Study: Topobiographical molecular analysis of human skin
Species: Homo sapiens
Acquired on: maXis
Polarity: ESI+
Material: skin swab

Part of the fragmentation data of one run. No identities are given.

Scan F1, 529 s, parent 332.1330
strong (>30%): 149.0584 105.0321
medium (5-30%): 150.0604 106.0358 225.1535
weak (<5%): 121.0937 155.1100 150.0122

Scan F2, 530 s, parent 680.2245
strong (>30%): 365.1332 337.1026
medium (5-30%): 366.1369 338.1048
weak (<5%): 283.2623 663.4540 367.1401

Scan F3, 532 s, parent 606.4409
strong (>30%): 365.1286 598.4540 600.4235 366.1370 597.9551 173.1490 603.4629 269.7151 183.0476 437.3335 599.4589 117.0886 359.2574 184.8948 502.8812 603.3887 135.1142 272.1748

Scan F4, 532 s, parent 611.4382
strong (>30%): 423.3591
medium (5-30%): 424.3634 214.1500 243.1720 185.1299 301.2147 173.1511 273.2123 609.4496 387.2657 192.1751 265.2527 377.1949 405.3501 295.2227 201.1607 330.2326 277.2196

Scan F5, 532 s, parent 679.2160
strong (>30%): 365.1342 337.1022 366.1358
medium (5-30%): 338.1070 663.4515 439.1973 383.1381 664.4577 327.0774 283.2600
weak (<5%): 495.2608

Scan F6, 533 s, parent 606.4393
strong (>30%): 597.9536 598.4538 173.1513 115.1089 365.1317 600.4247 233.1703
medium (5-30%): 298.7368 366.1391 598.9525 174.1527 365.3149 289.2411 337.1127 117.0880 231.1934 437.8951 214.1504

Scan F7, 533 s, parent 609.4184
strong (>30%): 606.9683 606.4658 423.3588 607.4665
medium (5-30%): 598.4547 600.4333 597.9528 115.1105 135.1142 115.0724 117.0877 600.9247 173.1492 365.1332 427.3000 598.9590 607.3395 337.0977

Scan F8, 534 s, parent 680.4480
strong (>30%): 365.1329 337.1023
medium (5-30%): 366.1364 664.4522 383.1396 663.4506 439.2001 338.1034 327.0776 495.2634

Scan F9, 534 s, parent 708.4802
strong (>30%): 365.1337
medium (5-30%): 366.1363 663.4519 383.1367 664.4536 439.1998
weak (<5%): 495.2639

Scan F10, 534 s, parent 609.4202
strong (>30%): 606.4667 606.9677 597.9532 607.4692 173.1513
medium (5-30%): 598.4578 598.9586 233.1689 115.1088 298.7484 231.1921 117.0900 599.4528 600.9440 600.4277 249.2040 269.7155 356.7785

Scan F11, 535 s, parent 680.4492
strong (>30%): 365.1335 337.1024 663.4501
medium (5-30%): 366.1366 664.4530 439.2011 383.1377 338.1031 327.0758 495.2629 440.2014
weak (<5%): 665.4557 367.1437 384.1417

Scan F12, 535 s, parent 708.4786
strong (>30%): 365.1335
medium (5-30%): 366.1369 663.4516 439.2002 664.4532 495.2659 327.0760
weak (<5%): 367.1396 383.1395

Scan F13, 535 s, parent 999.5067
strong (>30%): 337.1021
medium (5-30%): 685.4347 686.4401 338.1027

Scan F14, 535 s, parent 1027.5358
strong (>30%): 365.1353
medium (5-30%): 366.1364 685.4282 367.1424 686.4309

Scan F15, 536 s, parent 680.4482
strong (>30%): 365.1334 337.1022 663.4518
medium (5-30%): 664.4555 439.2004 366.1360 383.1383 327.0754 495.2653 607.3867 338.1044 367.1408 384.1410
weak (<5%): 665.4568 440.2041 328.0799

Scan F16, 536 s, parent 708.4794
strong (>30%): 365.1333
medium (5-30%): 366.1372 663.4510 439.2010 383.1393 495.2637 664.4533 440.2009 496.2655 327.0765
weak (<5%): 384.1447 367.1407

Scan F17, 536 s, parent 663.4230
strong (>30%): 383.1356 327.0772 607.3781 328.0806 384.1340 439.2004 608.3918 337.1002 440.2100
medium (5-30%): 251.0463 551.3296 365.1330 252.0462 496.2760 341.2941 213.1783 272.1945 659.9641

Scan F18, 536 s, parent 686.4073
strong (>30%): 665.4550 666.4645 683.4592 386.1476 157.1208 319.1467 371.0497 406.3215 215.9449 244.1351 117.0875 328.0735 349.1660 386.2921 163.1068 235.1637 310.2765 314.2218

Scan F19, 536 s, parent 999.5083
strong (>30%): 337.1024
medium (5-30%): 338.1031 685.4321 686.4333 339.1095
weak (<5%): 687.4243 664.4591

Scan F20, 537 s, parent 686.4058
strong (>30%): 665.4519 157.1221 441.2144 105.0686 173.1544 296.2278 497.2570 214.1401 229.1416 311.7666 175.1616 283.7155 336.2952 435.3400 199.1467 269.1036 269.8510 270.2888

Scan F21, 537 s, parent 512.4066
strong (>30%): 211.1294
medium (5-30%): 193.1183 177.0875 175.1102 212.1345 129.0515 133.0994 113.0573 101.0581 194.1230 95.0457 119.0849 107.0836 177.1565 137.1299 152.1136 121.0936 125.0602

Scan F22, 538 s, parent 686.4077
strong (>30%): 666.4614 309.2876 313.1725 517.3881 665.4612 497.2721 115.0752 425.3183 329.0755 337.1028 385.1454 384.1450 609.4042 677.0148 221.1412 299.7216 246.1304 247.1702

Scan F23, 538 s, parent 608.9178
strong (>30%): 606.9657 606.4650
medium (5-30%): 173.1505 600.4321 597.9522 598.9530 600.9191 371.2351 598.4636 99.0488 115.1109 559.4692 529.4031 568.5963 295.1408 562.3896 141.0574 330.7438

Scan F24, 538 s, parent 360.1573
strong (>30%): 163.0735 105.0317
medium (5-30%): 164.0763
weak (<5%): 106.0346

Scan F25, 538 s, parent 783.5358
strong (>30%): 781.0894 780.5862 365.1357 781.6000
medium (5-30%): 117.0884 231.1911 773.0890 115.1080 779.7368 758.8926 214.1519 261.1018 116.0819 190.1629 212.1809 272.1946 173.1536 184.0631

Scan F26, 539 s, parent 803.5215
strong (>30%): 141.1122
medium (5-30%): 142.1163 733.5112 734.5023 112.0863 439.2001 495.2756 799.4290 799.6224 640.5421 350.1623 578.3992 107.9648 139.0808 293.1459 690.1500 113.0866 152.0793

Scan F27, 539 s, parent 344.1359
strong (>30%): 163.0734 105.0308
medium (5-30%): 164.0743 341.3588 153.0690 327.1882
weak (<5%): 155.1124 249.1809 177.1089 301.1585 260.9475 301.1309 205.0737 223.1235

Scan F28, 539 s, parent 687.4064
strong (>30%): 685.4333
medium (5-30%): 157.1187 415.2243 233.1710 365.1259 107.0845 382.9311 197.1458 211.1078 264.1917 109.0999 117.0886 184.8866 252.2723 481.3985 678.4948 173.1544 217.1356

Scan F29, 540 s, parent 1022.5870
strong (>30%): 365.1318
medium (5-30%): 663.4468 495.2611 366.1353 439.2010 497.2761 551.3314 383.1312 665.4582 496.2643 222.9097 343.1514 664.4526 269.7824 440.2124 503.8981 685.4338 175.9572

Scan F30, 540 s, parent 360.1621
strong (>30%): 163.0736
medium (5-30%): 105.0320 164.0767

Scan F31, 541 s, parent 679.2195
strong (>30%): 365.1338 337.1017 663.4536 366.1381
medium (5-30%): 664.4570 383.1383 327.0759 338.1060 439.2013 495.2628 384.1439 665.4591
weak (<5%): 440.2039 607.3889

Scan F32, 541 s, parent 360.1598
strong (>30%): 163.0736
medium (5-30%): 105.0318 164.0762 106.0347

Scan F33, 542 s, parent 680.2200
strong (>30%): 365.1334 337.1024
medium (5-30%): 366.1370 663.4514 664.4575 383.1392 439.2026 327.0745 338.1056

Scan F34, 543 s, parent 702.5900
strong (>30%): 365.1318
medium (5-30%): 309.2800 163.0741 344.1576 307.2650 310.2814 605.9603 700.5203 343.1611 360.2794 311.2844 105.0314 353.2010 548.5190 700.8620
weak (<5%): 117.0757 177.0854 203.1649

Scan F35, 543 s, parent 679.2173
strong (>30%): 365.1339 337.1020
medium (5-30%): 366.1381 663.4514 439.1994 338.1062 664.4547
weak (<5%): 367.1423 327.0741 383.1387 283.2584 607.3892

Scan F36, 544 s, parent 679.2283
strong (>30%): 365.1331 337.1033
medium (5-30%): 366.1362 338.1065 663.4496
weak (<5%): 367.1404

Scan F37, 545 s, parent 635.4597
strong (>30%): 283.2585 626.9753 337.1015 627.4774 173.1512 115.1109 633.5233 629.9474 284.2643 365.1307 632.5859 233.1718 325.1883 633.4132 382.9974 272.1913
medium (5-30%): 627.9688 158.9592

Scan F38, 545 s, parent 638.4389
strong (>30%): 635.4863 635.9942 626.9610
medium (5-30%): 636.4933 337.1038 627.4711 115.1138 629.9652 338.1057 173.1533 365.1256 233.1701 636.8242 214.1548 216.9277 389.2441 174.1553 630.4472

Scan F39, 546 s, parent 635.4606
strong (>30%): 626.9738 627.4769 117.0890 173.1517 231.1942 633.5823 283.2591 629.4505 115.1078 175.1306 337.1006 627.9797 632.5734 365.1325 298.7430 628.4907 233.1770
medium (5-30%): 284.2604

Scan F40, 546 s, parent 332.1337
strong (>30%): 149.0580
medium (5-30%): 105.0319 150.0618
weak (<5%): 148.8941

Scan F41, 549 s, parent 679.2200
strong (>30%): 365.1336 337.1028
medium (5-30%): 366.1368 338.1058 367.1384

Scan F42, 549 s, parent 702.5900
strong (>30%): 365.1330
medium (5-30%): 309.2755 310.2766 163.0723
weak (<5%): 141.1118 700.5218 251.1244 685.5857

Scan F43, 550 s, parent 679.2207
strong (>30%): 365.1336 337.1023
medium (5-30%): 366.1375 338.1065 283.2620

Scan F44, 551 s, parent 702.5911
strong (>30%): 365.1326
medium (5-30%): 309.2747 310.2833 298.7415 105.0319 163.0728 700.5200 330.2451 221.1205 349.8872
weak (<5%): 186.1270 307.2547

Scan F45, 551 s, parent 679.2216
strong (>30%): 365.1331 337.1011
medium (5-30%): 366.1361 338.1051 367.1405
weak (<5%): 283.2602

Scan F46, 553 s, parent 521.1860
strong (>30%): 214.9631 337.1064 107.9670 298.9237 263.8171 369.0343 163.1195 334.7877 338.0844 353.0816 519.3090 519.3904 519.4676 106.0379 366.1365 479.3835

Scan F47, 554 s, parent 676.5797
strong (>30%): 365.1322 337.1033
medium (5-30%): 366.1367 338.1063 283.2596
weak (<5%): 284.2582

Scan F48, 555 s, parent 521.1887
strong (>30%): 365.1286 518.4255 503.0103 107.9648 166.0833 226.9559 384.1965 496.8446 243.0923 379.8404 100.0465 162.9975 221.2209 410.3308 105.0309 216.9217 153.0911 182.0885

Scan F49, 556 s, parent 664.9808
strong (>30%): 365.1301 655.9929 662.5156 366.1344 656.4988 337.0997 233.1754 658.4741 658.9731 353.0755 663.4442 231.1907 662.5563 381.0969 661.4561 295.1815 298.7481 505.3406

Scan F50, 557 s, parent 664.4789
strong (>30%): 656.4932 365.1312 657.0020 173.1528 366.1375 115.1092 655.9858 117.0880 662.1702 272.1946 349.2144 240.1967 301.2139 661.5622 661.6100 521.2209 319.9962 360.2795

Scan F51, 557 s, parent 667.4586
strong (>30%): 664.5074 665.0073 665.5085
medium (5-30%): 231.1924 665.5730 311.2215 353.0757 656.5012 115.1107 117.0886 655.9938 173.1510 665.1371 657.0016 233.1751 365.1353 325.1866 645.4326

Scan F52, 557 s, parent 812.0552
strong (>30%): 809.6125 810.1145 283.2628
medium (5-30%): 809.6892 808.6791 115.1127 365.1304 233.1716 173.1498 117.0908 359.2613 338.1135 427.3093 145.1217 177.0851 511.4375 544.3967 795.2413

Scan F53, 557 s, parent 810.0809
strong (>30%): 283.2599 365.1337 173.1520 284.2695
medium (5-30%): 337.0867 806.5180 338.1062 383.3010 117.0885 521.3497 804.3613 239.2424 359.3178 369.2520 414.3764 796.5987 801.2629 801.6012

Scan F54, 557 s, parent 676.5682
strong (>30%): 365.1334 337.1021
medium (5-30%): 366.1356 338.1036 283.2579

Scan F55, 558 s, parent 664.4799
strong (>30%): 655.9946 656.4996 115.1107 365.1314 661.4578 658.9717 658.4716 217.1973 656.9980 173.1504
medium (5-30%): 337.0990 661.5729 387.2766 662.4466 661.6102 347.2694 495.2643 659.4846

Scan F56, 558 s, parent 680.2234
strong (>30%): 365.1336 337.1027
medium (5-30%): 366.1368 338.1048

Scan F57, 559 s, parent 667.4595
strong (>30%): 664.5073 665.0079 665.5113
medium (5-30%): 655.9911 173.1506 656.4962 117.0888 658.4726 365.1335 175.1337 233.1683
weak (<5%): 231.1901 656.9968 543.3808 659.4696 663.5444

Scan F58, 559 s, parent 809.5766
strong (>30%): 283.2587 117.0874 337.1047
medium (5-30%): 173.1528 365.1312 284.2613 807.5448 175.1332 585.3970 535.4026 185.1356 223.2068 207.1375 386.3002 387.2683 808.0083 95.0845 107.9670

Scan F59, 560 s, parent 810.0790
strong (>30%): 283.2627
medium (5-30%): 173.1517 499.3349 175.1273 806.6245 231.1893 284.2614 807.6284 808.4663 801.5727 271.1887 334.2679 746.4515 157.1173 337.1030 380.3370 480.3134 482.3766

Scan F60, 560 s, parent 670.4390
strong (>30%): 667.4893 666.9852 667.9887
medium (5-30%): 668.4911 173.1494 243.1691 658.9694 231.1962
weak (<5%): 658.4723 289.2391 371.2390 301.2141 667.1964

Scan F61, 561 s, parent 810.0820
strong (>30%): 283.2607 173.1519 175.1332 284.2656
medium (5-30%): 807.6416 807.5773 807.8559 365.1379 234.1753 801.6040 343.1555 261.2016 808.0989 231.1909 366.1324 434.2875 159.1323 133.0839

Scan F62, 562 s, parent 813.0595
strong (>30%): 810.6168 809.6103 810.1165 283.2599 811.1177 173.1523
medium (5-30%): 809.6875 115.1092 499.3736 643.4453 337.1010 284.2695 808.6813 810.9103 333.9408 811.2330 116.1153 659.0202

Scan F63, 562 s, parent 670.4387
strong (>30%): 667.4877 666.9839 667.9905
medium (5-30%): 668.4894 173.1512 659.4984 301.2209 668.5792 666.5099 185.1302 245.1397 353.0893 231.1875 365.1317 658.9954 369.2572 608.6311
weak (<5%): 117.0887

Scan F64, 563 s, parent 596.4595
strong (>30%): 411.3592
medium (5-30%): 412.3657 295.1876 365.1290 145.1002 199.1441 184.2062 131.0866 281.1330 296.1896 302.2845 159.1122 231.2231 157.1022 175.1301 277.9187 117.0672 441.3176

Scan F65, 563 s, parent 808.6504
strong (>30%): 283.2602 173.1515 284.2626 269.7226
medium (5-30%): 231.1916 233.1699 241.1961 174.8645 357.2820 591.4204 283.3007 805.5878 175.1328 270.7173 330.7367 301.2102 329.2704 383.3517

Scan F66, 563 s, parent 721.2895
strong (>30%): 177.0955 283.2619 381.1100 382.1137 337.1054 365.1312 718.6575 398.9733 355.2930 309.2708 719.5445 381.2437 177.1222 117.0866 217.1650 357.7782 718.4672 214.1562

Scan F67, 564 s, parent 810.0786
strong (>30%): 283.2605 284.2610
medium (5-30%): 173.1528 117.0930 231.1915 116.1098 115.1088 807.1010 658.4383 807.4859 365.1327 808.5784 306.2554 487.3387 801.1057 143.0836 174.1554 369.2561

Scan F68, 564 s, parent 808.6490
strong (>30%): 283.2614 173.1524 231.1938
medium (5-30%): 284.2618 330.2488 407.2975 377.2066 175.1297 801.6001 233.1730 805.5733 385.7924 563.4643 743.2824 804.7012 273.1862 337.1090 356.7823

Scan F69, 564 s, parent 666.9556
strong (>30%): 665.0102 664.5076
medium (5-30%): 173.1500 655.9897 663.5529 365.1334 656.4959 231.1949 366.1438 656.9977 291.2090 247.1703 311.2125 233.1701 487.3321 109.1000 179.1469 658.9791

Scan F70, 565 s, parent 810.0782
strong (>30%): 283.2605 284.2614 173.1531
medium (5-30%): 365.1293 115.1103 117.0892 157.1197 801.1128 369.2582 175.1302 337.0995 366.1497 807.5905 204.2575 290.2379 273.1993 317.2105 807.9629

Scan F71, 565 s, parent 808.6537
strong (>30%): 283.2593 269.7159
medium (5-30%): 173.1507 232.1923 231.1888 298.7372 284.2670 801.5913 415.3403 204.1552 214.1519 804.6998 327.7784 272.1914 301.2169 417.3037 270.2264 307.7393

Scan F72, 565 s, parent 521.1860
strong (>30%): 519.4015 263.1652 377.1911 323.2945 133.1066 368.0611 105.0300 163.0789 243.9364 339.0941 158.9617 171.1121 477.3098 270.3123 271.1165 486.3582 518.4758 177.0934

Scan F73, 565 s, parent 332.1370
strong (>30%): 149.0579 105.0331
medium (5-30%): 150.0600 107.9641 193.0830 106.0344 215.1219
weak (<5%): 129.9868 216.8750 295.1906

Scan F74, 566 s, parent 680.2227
strong (>30%): 365.1335 337.1032
medium (5-30%): 366.1352 338.1047
